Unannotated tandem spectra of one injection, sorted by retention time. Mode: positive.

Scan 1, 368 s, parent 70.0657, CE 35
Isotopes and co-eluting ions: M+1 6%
strong (>30%): 70.066
weak (<5%): 68.050

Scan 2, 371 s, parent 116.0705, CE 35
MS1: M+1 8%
strong (>30%): 70.066 116.071

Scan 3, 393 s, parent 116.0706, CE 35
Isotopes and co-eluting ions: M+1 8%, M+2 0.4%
strong (>30%): 70.066 116.071

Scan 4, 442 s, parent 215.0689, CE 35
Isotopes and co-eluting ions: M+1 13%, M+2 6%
strong (>30%): 90.055
medium (5-30%): 126.022
weak (<5%): 90.078

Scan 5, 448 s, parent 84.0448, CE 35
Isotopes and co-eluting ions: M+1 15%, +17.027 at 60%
strong (>30%): 84.045
medium (5-30%): 56.050

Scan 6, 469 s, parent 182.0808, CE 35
strong (>30%): 136.076 161.459

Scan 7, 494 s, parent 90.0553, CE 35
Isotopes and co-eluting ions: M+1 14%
strong (>30%): 72.081
medium (5-30%): 59.028 61.944 63.938 90.056

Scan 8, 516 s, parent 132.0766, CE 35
strong (>30%): 86.061 86.097 90.055 132.078
medium (5-30%): 74.061

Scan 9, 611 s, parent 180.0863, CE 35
strong (>30%): 85.029 89.060
medium (5-30%): 54.008

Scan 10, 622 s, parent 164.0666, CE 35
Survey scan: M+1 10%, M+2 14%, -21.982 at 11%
strong (>30%): 73.066 118.036 120.080 124.088 143.031

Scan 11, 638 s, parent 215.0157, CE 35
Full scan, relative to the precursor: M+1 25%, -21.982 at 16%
strong (>30%): 215.016
weak (<5%): 56.958 79.982 142.004 169.011

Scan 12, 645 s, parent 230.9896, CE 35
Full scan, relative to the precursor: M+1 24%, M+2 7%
strong (>30%): 66.932 69.224 76.674 89.335 91.285 118.361 124.436 141.001 157.256 158.027 161.411 170.767

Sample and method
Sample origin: Mus musculus
Instrument: Thermo Q Exactive Orbitrap
Run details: genotype: wild type dam; treatment: 13C-glucose infusion of dam for 3 hours; time: embryonic day 18; health: normal pregnancy (euglycemic); material: maternal serum
Data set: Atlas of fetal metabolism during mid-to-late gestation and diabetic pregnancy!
